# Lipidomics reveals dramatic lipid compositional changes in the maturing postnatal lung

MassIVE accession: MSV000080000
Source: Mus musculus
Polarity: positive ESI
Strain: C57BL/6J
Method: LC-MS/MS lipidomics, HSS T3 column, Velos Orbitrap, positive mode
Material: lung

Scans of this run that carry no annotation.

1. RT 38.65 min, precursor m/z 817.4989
   peak_mz  Intensity
=====================
  433.1792        100
  799.5251         25
  505.2036         15
  645.4758          9
  415.2939          6
  184.0104          5
  487.1650          5
  434.0986          5

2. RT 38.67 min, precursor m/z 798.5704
   peak_mz  Intensity
=====================
  780.5792        100
  544.3519         31
  657.6180         11
  183.9930         11
  526.3374         10
  739.5687          6

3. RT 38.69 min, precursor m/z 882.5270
   peak_mz  Intensity
=====================
  698.5573        100
  623.4958         29
  697.5652         11

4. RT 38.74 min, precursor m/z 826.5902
   peak_mz  Intensity
=====================
  183.9969        100
  327.1480         15
  808.6372         14
  685.5038         11
  739.5013          6

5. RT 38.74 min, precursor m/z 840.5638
   peak_mz  Intensity
=====================
  184.0722        100
  437.2016         44
  438.2049         32
  385.2711         20
  766.4318         10
  509.2009          8
  510.2043          8
  313.2715          6
  623.5038          4

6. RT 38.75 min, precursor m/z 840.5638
   peak_mz  Intensity
=====================
  385.2183        100
  655.6559         28
  623.5023         26
  437.1623         23
  438.1554         20
  777.5012         14
  313.3142         13
  759.4878         11
  822.5499         11
  795.5718          8
  766.5281          7
  510.3195          5
  184.0747          5
  509.1777          4

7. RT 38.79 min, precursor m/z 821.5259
   peak_mz  Intensity
=====================
  184.0720        100
  339.2867         54
  385.2711         15
  638.4802         11
  311.2373         10
  185.0754          9
  293.2253          7
  649.5148          7
  821.5305          4
  337.2736          4

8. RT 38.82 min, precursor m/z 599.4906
   peak_mz  Intensity
=====================
  314.2140        100
  315.2058         60
  313.2165         58
  599.4931          8

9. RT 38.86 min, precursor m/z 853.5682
   peak_mz  Intensity
=====================
  835.6581        100
  389.3499         35
  469.2932         29
  385.2812         29
  779.6395         25
  668.7611         24
  766.5978         18
  387.3561         16
  794.5496         15
  184.0176         14
  817.4303         12
  793.5521         12
  311.2641         11
  699.6743         10
  625.6914          9
  696.6356          8
  681.5922          8
  669.5371          7

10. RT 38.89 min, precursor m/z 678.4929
   peak_mz  Intensity
=====================
  184.0722        100
  185.0757         25
  186.0764         12

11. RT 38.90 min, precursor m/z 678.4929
   peak_mz  Intensity
=====================
  184.0237        100
  185.0058         31
  186.0072         15
  521.5341          4

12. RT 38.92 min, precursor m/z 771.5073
   peak_mz  Intensity
=====================
  599.5419        100
  713.5161         44
  753.5895         38
  361.3195         34
  597.5715         21
  313.2298         19
  184.0211         19
  598.5464         14
  712.7549         13
  589.5048          7
  735.6489          6
  342.3021          5
  343.3465          5
  630.5526          4

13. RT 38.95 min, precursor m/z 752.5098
   peak_mz  Intensity
=====================
  184.0297        100
  184.9981         35
  186.0181         16
  734.5667          8
  535.5427          8
  364.2583          6
  359.2740          5
  693.5691          5
  611.5859          5

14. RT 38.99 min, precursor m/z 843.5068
   peak_mz  Intensity
=====================
  407.2530        100
  339.2870         99
  505.2286         86
  385.2712         69
  184.0720         67
  120.9654         63
  459.2455         50
  487.2073         15
  195.0014         11
  361.2693         11
  507.2444          9
  337.2713          8
  409.2694          7
  351.2136          6
  387.2867          5
   93.0694          4

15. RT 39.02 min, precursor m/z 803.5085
   peak_mz  Intensity
=====================
  184.0722        100
  339.2872         34
  185.0755         11
  385.2716         10
  311.2352          9
  293.2242          6

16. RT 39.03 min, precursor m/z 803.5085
   peak_mz  Intensity
=====================
  339.2380        100
  385.1888         90
  785.5188         77
  631.4930         18
  183.9810         16
  293.2249         16
  311.1089         13
  465.2976         12
  475.3009          9
  744.5450          8
  729.4414          8
  575.5178          6
  723.4976          6
  786.8765          5
  619.5005          5
  711.5060          5
  649.5187          5
  387.2033          5

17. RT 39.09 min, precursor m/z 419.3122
   peak_mz  Intensity
=====================
  275.1122        100
  127.0886         47
  148.9686         18
  293.1082         17
   85.0931         13
  289.1745         10
  261.1059          8

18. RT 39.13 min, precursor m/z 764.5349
   peak_mz  Intensity
=====================
  623.5680        100
  184.0182         29
  746.5155         22
  547.5458         15
  437.2073         11
  706.5646          6
  705.4822          6
  747.5848          6
  401.2574          5
  764.5396          4

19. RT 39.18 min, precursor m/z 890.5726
   peak_mz  Intensity
=====================
  872.6785        100
  830.3932         90
  673.5729         71
  651.5947         51
  705.6007         44
  597.5360         42
  387.3824         39
  855.4192         34
  831.5840         31
  647.3971         24
  361.2347         23
  803.7571         22
  859.6421         20
  816.5161         18
  805.6211         17
  574.4520         15
  827.5120         14
  717.2931         14

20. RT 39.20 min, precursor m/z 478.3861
   peak_mz  Intensity
=====================
  124.9993        100
  184.0721         97
  419.2536         80
  100.1113         75
  149.0224         72
  163.0154         48
  454.3249         43
  315.0261         41
  397.8207         38
  111.0813         37
  264.2992         36
  157.0641         36
  411.6971         35
  193.2359         35

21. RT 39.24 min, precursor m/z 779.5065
   peak_mz  Intensity
=====================
  761.5496        100
  386.2501         62
  387.3636         53
  385.2557         43
  314.2288         32
  638.4867         27
  313.1995         25
  312.2187         17
  184.0490         13
  315.2646         12
  294.1995         10
  311.2258         10
  369.1112          9
  705.5815          9
  762.5603          8
  622.5074          8
  293.2209          6
  451.2924          6

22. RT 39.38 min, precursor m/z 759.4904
   peak_mz  Intensity
=====================
  449.2524        100
  183.9950         46
  503.2249         39
  623.5049         35
  313.2206         25
  293.1434         22
  375.1857         17
  349.1873         14
  211.0104         13
  367.2362         12
  311.1801         10
  574.4636         10
  491.3254          9
  184.9897          9
  393.2444          8
  239.1623          6
  477.2820          6
  237.1403          6

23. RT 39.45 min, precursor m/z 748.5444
   peak_mz  Intensity
=====================
  183.9510        100
  730.5558         14
  496.3243         12
  364.2657          8
  689.3632          8
  385.2042          4
  494.3958          4

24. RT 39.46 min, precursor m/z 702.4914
   peak_mz  Intensity
=====================
  184.0722        100
  185.0758         24
  186.0764         12

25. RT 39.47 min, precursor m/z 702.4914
   peak_mz  Intensity
=====================
  183.9763        100
  184.9995         23
  186.0638         13
  684.5445          8
  685.5284          4

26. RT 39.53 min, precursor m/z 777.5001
   peak_mz  Intensity
=====================
  184.0720        100
  313.2717         98
  385.2710         38
  311.2349         37
  293.2248         24
  185.0752         13
  269.2242         10
  777.4989          9
  155.0094          9
  213.1629          4

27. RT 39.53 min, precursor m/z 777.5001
   peak_mz  Intensity
=====================
  385.2763        100
  759.5159         97
  313.2336         61
  311.2045         26
  293.1569         22
  184.0098         14
  449.2932         13
  269.2495          6
  386.2075          5
  503.3559          5
  465.2365          4
  185.0585          4

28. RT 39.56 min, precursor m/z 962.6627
   peak_mz  Intensity
=====================
  693.3074        100
  749.3033         91
  731.3958         90
  637.2547         80
  675.4487         45
  527.3660         42
  581.2883         24
  619.3563         19
  787.5317         15
  471.2669         14
  583.4305         11
  843.5558         11
  639.4894         10
  694.5646          6
  944.6808          6

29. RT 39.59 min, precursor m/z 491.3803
   peak_mz  Intensity
=====================
  473.3914        100
  428.4947         39
  431.4086         22
  435.3942         22
  445.3719         19
  433.3636         13
  474.3494         12
  410.3862         12
  434.2569         11
  417.5057         10
  447.2833          9
  311.1143          9
  211.1113          8
  403.1349          8
  415.3438          8
  350.2655          8
  449.3933          8
  155.0090          7

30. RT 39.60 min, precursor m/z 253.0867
   peak_mz  Intensity
=====================
  235.1572        100
  196.1403         83
  236.1958         44
  138.1360         32
  210.8517         23
  178.1252         17
  195.0166         11
  193.1019          8
  194.1214          6
  217.2024          6

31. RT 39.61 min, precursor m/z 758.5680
   peak_mz  Intensity
=====================
  183.9700        100
  573.4749         36
  449.2383         17
  623.4276          9
  503.2769          7
  698.4868          5
  313.2260          5

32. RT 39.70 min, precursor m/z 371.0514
   peak_mz  Intensity
=====================
  328.9692        100
  353.0240         36
  194.9737         28
  259.1316         17
  294.9485         15
  355.0443         15
  311.0908         14
  268.9069          5
  129.0695          4
  241.1162          4

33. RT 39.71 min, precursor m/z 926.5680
   peak_mz  Intensity
=====================
  839.4696        100
  908.4996         82
  866.4497         58
  666.6574         36
  841.6479         31
  909.4192         28
  882.0074         26
  815.6787         25
  670.3950         25
  286.9394         22
  829.4968         22
  843.2957         20
  805.3613         18
  904.6831         17
  889.7407         16
  863.7268         16
  649.5333         16
  869.1890         15

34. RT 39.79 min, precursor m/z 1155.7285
   peak_mz  Intensity
=====================
  540.4352        100
  864.7925         62
  702.7225         58
  522.5868         57
  864.0558         35
 1138.7255         34
 1124.9536         26
  847.6660         24
 1137.7015         23
  853.1995         21
 1061.1505         18
 1092.7388         15
  899.6243         15
  676.6814         14
 1052.2720         13
 1068.7686         13
  979.9673         13
  872.8000         12

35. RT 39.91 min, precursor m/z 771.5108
   peak_mz  Intensity
=====================
  184.0719        100
  361.2704         14
  588.4645         12
  269.2247         10
  599.4974         10
  185.0763          9
  287.2363          8
  313.2715          8

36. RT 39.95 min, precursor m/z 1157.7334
   peak_mz  Intensity
=====================
  541.5664        100
  542.5983         72
 1016.2068         65
  540.5789         63
  836.1066         55
  704.6777         54
  878.0022         52
 1139.7144         51
  726.5243         49
  772.0265         47
  825.7026         43
  866.7047         42
  819.7450         41
  703.6698         40
  893.6295         39
  702.5349         37
  800.1085         37
  943.6244         36

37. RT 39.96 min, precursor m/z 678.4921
   peak_mz  Intensity
=====================
  184.0723        100
  185.0758         25
  186.0766         12
  124.9993          8

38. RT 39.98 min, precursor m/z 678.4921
   peak_mz  Intensity
=====================
  184.0306        100
  184.9980         28
  185.9943         14
  660.4967          6
  661.5058          5

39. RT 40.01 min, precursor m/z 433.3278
   peak_mz  Intensity
=====================
  275.0644        100
  141.0834         86
  127.0681         80
  289.0715         79
  293.1299         62
  307.1679         43
   99.0913         20
  321.0693         10
  149.0486          9
  415.3494          8
  322.8494          6

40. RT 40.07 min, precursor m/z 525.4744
   peak_mz  Intensity
=====================
  507.3940        100
  240.1718         78
  211.1711         74
  212.1501         68
  239.1765         51
  241.2565         42
  213.1502         27
  123.0915         17
  124.0552         15
  138.1518         14
  184.0336         14
  222.2104         11
  109.0799         10
  508.4090          9
  221.2763          9
  137.1182          9
  269.2697          7
  110.1335          6

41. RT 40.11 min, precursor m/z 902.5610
   peak_mz  Intensity
=====================
  884.4373        100
  603.6277         78
  842.6023         68
  815.5775         51
  885.8000         44
  717.6785         32
  844.1710         31
  623.6829         21
  601.4908         20
  757.6885         20
  844.8484         18
  739.2859         16
  599.4592         16
  866.3624         15
  605.5700         14
  617.6980         14
  184.1416         14
  650.5062         13

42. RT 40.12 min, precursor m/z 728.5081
   peak_mz  Intensity
=====================
  184.0722        100
  185.0757         24
  186.0764         10
  124.9992          8

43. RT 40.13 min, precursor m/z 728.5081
   peak_mz  Intensity
=====================
  183.9911        100
  185.0674         34
  186.0396         12

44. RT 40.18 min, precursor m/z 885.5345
   peak_mz  Intensity
=====================
  625.5311        100
  700.5383         51
  624.6237         25
  827.6462         14
  623.4889         13
  314.3499          7
  809.6865          7
  313.3107          6
  367.2917          6
  867.6222          5
  368.2256          5
  710.5383          5
  369.2511          4

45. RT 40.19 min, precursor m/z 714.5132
   peak_mz  Intensity
=====================
  183.9908        100
  573.5101         49
  696.4917         49
  655.4480         43
  697.5375         27
  616.4963         25
  448.3058         15
  542.5847         15
  523.4607         12
  267.1299         10
  590.4910          9
  463.5558          8
  264.1601          8
  669.5148          7
  529.5413          7
  637.7078          7
  651.6146          7
  610.2883          7

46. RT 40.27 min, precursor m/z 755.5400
   peak_mz  Intensity
=====================
  254.2463        100
  184.0722         66
  681.3711         11
  185.0747          8
  195.0014          7
  313.2723          7
  443.1463          5
  532.4811          4

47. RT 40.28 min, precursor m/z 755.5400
   peak_mz  Intensity
=====================
  614.4727        100
  737.4705         35
  524.4703         17
  598.4810         16
  681.3378         12
  254.2587         11
  362.2444         10
  363.2667          8
  517.1273          6
  696.5883          6
  523.5472          6
  184.0204          5
  471.1595          5
  361.2654          5
  337.2719          4
  597.4415          4
  545.1880          4

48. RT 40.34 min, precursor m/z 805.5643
   peak_mz  Intensity
=====================
  787.5776        100
  184.0118         89
  469.2682         30
  731.6582         25
  185.0607         15
  606.5736         13
  389.3289         13
  633.6484         12
  337.3360         10
  339.3661          9
  788.5391          9
  523.5176          9
  664.5646          7
  387.3977          6
  261.9265          6
  746.6191          5
  745.5396          5
  341.3157          5

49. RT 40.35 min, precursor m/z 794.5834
   peak_mz  Intensity
=====================
  100.1116        100
  184.0721         30
  523.4688         29
  433.2298          7
  434.2327          6

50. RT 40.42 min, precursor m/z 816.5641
   peak_mz  Intensity
=====================
  361.2363        100
  599.5044         23
  183.9581         22
  735.5858         21
  753.5157         19
  798.5820          9
  313.2594          9
  184.9847          7
  771.6100          6
  631.5103          5
  756.5060          5
  645.3962          4
  269.1835          4
  523.4185          4

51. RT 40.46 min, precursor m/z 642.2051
   peak_mz  Intensity
=====================
  593.1313        100
  371.0672         72
  355.1185         53
  445.0716         38
  607.1414         23
  597.3804         15
  223.0674         10
  592.2727          9
  577.2132          8
  624.0167          5
  386.3105          5
  207.0293          4

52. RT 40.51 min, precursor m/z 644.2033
   peak_mz  Intensity
=====================
  595.0802        100
  373.1576         31
  357.0310         26
  447.1352         21
  371.1222         19
  609.2157         19
  372.0517         13
  355.0126         11
  356.1758         10
  223.0757          8
  445.1308          8
  578.9200          7
  446.1028          6
  404.3599          5

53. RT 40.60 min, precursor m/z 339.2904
   peak_mz  Intensity
=====================
  265.2201        100
  247.1672         51
  321.2318         29
  135.0313         19
  121.0392         18
  149.0497         17
  109.0689         17
   95.0435         17
  163.0972         15
   97.0556         14
  322.2731         12
  165.1445         11
  111.0837         11
  123.0810         10
  177.1708          9
  139.0492          7
  151.1765          7
  191.2154          6

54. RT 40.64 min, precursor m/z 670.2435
   peak_mz  Intensity
=====================
  355.0010        100
  593.0551         87
  371.0576         74
  445.0187         46
  607.1567         14
  222.9582         12
  652.3561         11
  577.0872          8
  429.0899          7
  591.9386          4

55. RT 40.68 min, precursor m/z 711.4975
   peak_mz  Intensity
=====================
  539.5385        100
  575.4742         86
  375.1743         45
  449.3151         42
  393.2015         34
  301.2368         34
  263.1458         32
  319.1842         28
  455.3001         25
  211.0177         20
  154.9220         19
  245.2098         16
  503.3282         14
  501.5467         12
  693.4993         11
  557.5239         11
  473.3247          9
  313.3082          9

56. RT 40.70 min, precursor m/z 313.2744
   peak_mz  Intensity
=====================
  257.1985        100
  239.2049         99
  295.1807         56
   95.1243         41
  205.0551         25
   97.1271         24
  253.1640         24
  123.0347         23
  109.0943         22
  281.2692         19
  137.1399         15
  296.1614         14
  271.2462         14
  125.1450         11
  148.9733         11
  263.1906         11
   91.1202         11
  267.1444         11

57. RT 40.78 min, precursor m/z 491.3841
   peak_mz  Intensity
=====================
  446.4262        100
  473.5189         79
  428.2155         40
  445.5184         22
  474.4409         17
  433.3334         16
  417.2298         13
  457.3193         12
  401.0098         11
  472.9001         11
  431.3100         10
  307.1691          9
  179.1473          9
  308.2601          9
  403.0024          9
  475.1627          8
  441.5251          7
  463.4907          7

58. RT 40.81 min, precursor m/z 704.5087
   peak_mz  Intensity
=====================
  184.0723        100
  185.0758         23
  186.0765         10

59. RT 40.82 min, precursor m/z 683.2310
   peak_mz  Intensity
=====================
  665.4965        100
  184.0454         86
  664.8193         36
  624.5118         35
  638.4443         25
  423.2379         21
  648.6254         20
  185.1057         19
  585.4950         17
  625.8011         15
  325.2737         15
  637.4824         14
  313.2408         13
  431.2186         11
  649.4514         11
  636.5601         11
  453.4128         11
  647.1373         11

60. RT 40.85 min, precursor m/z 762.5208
   peak_mz  Intensity
=====================
  184.0083        100
  744.5386         23
  621.6614         16
  577.5611          7
  185.0234          6

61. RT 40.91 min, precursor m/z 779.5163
   peak_mz  Intensity
=====================
  387.2594        100
  761.4927         39
  313.3082         21
  295.2078          8
  339.2572          7
  369.3142          7
  184.0470          5
  719.5887          4
  562.5083          4

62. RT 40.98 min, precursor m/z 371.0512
   peak_mz  Intensity
=====================
  328.9870        100
  355.1799         32
  195.0089         27
  353.1085         26
  259.1172         21
  294.9687         13
  311.0133         12
  241.1080          7
  147.1195          6
  129.0738          5
  268.9320          5
  203.1744          5

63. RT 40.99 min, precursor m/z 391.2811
   peak_mz  Intensity
=====================
  279.0871        100
  148.9347         99
  113.0392         42
  261.1605         22
  166.9579         16
  374.3680         16
   71.0396         11
  373.2964         11

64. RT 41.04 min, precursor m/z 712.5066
   peak_mz  Intensity
=====================
  530.4510        100
  654.4438         40
  155.0095         32
  184.0718         15
  211.0358         12
   95.0851          8
   98.9838          5
  212.0389          4

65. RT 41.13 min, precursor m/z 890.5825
   peak_mz  Intensity
=====================
  872.6133        100
  705.7023         82
  609.6370         76
  803.5729         76
  854.6605         67
  873.6108         66
  816.6405         53
  749.5928         42
  605.3041         35
  631.6822         30
  678.5168         30
  830.5231         29
  817.6683         29
  509.3586         28
  423.2396         28
  640.6412         28
  283.1316         26
  586.3910         25

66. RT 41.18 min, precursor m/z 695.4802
   peak_mz  Intensity
=====================
  677.4550        100
  569.4984         80
  636.5277         78
  678.5269         65
  637.4758         55
  184.0660         52
  185.0614         38
  597.5574         33
  632.4247         30
  186.0553         29
  466.3241         24
  571.6047         21
  572.3857         20
  509.6087         20
  440.2209         20
  598.3824         18
  639.6901         18
  284.1730         17

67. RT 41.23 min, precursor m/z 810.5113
   peak_mz  Intensity
=====================
  184.0721        100
  625.5087         45
  669.5408         37
  387.2870         24
  331.2609          8
  624.5016          5
  651.5304          5
  175.1470          4

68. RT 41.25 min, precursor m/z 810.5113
   peak_mz  Intensity
=====================
  625.5244        100
  669.5350         38
  624.5586         15
  623.5275          9

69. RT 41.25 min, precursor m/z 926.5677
   peak_mz  Intensity
=====================
  286.9884        100
  437.2001         20
  184.0711         13
  841.4727          7
  509.2013          6
  765.4389          5
  511.2036          5
  873.5841          5
  599.5168          5
  527.8581          5
  579.7880          4
  487.2268          4
  198.9691          4
  252.7325          4
  653.3642          4
  347.1423          4

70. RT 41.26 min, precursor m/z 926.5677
   peak_mz  Intensity
=====================
  286.9467        100
  841.5687         39
  765.6403         37
  909.9052         34
  866.5657         30
  663.6411         25
  908.5973         16
  671.2846         16
  643.3607         15
  840.4956         12
  907.8722         12
  666.6926         12
  842.7388         11
  852.6388         10
  867.5612          9
  834.7297          9
  540.4979          9
  891.7517          8

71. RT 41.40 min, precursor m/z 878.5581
   peak_mz  Intensity
=====================
  693.5746        100
  791.5844         91
  820.6261         89
  618.7260         74
  860.5536         72
  819.6573         72
  861.5516         44
  818.6909         42
  605.5693         30
  286.9799         30
  624.9686         28
  184.0398         27
  604.4956         27
  712.6063         25
  623.4928         25
  637.4714         24
  684.5739         23
  617.4266         23

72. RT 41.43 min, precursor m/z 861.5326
   peak_mz  Intensity
=====================
  676.5162        100
  601.5090         87
  600.4891         27
  505.1500         19
  599.4951         18
  675.4946         11
  843.5594          7
  523.1925          5
  313.2652          5

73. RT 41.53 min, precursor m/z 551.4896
   peak_mz  Intensity
=====================
  238.1524        100
  237.1604         99
  239.1662         94
  240.1494         85
  266.2120         67
  265.2636         50
  211.1112         37
  477.4440         36
  220.1359         27
  123.0547         26
  294.1816         26
  212.1636         25
  137.0073         24
  476.5471         24
  135.0260         22
  219.1797         21
  267.2580         20
  121.1264         19

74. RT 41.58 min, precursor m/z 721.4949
   peak_mz  Intensity
=====================
  184.0574        100
  703.5363         38
  549.5344         17
  497.4019         14
  185.0793          9
  461.2412          6
  469.2982          5
  663.3923          5
  658.4360          4
  496.4137          4
  623.3191          4
  463.3274          4
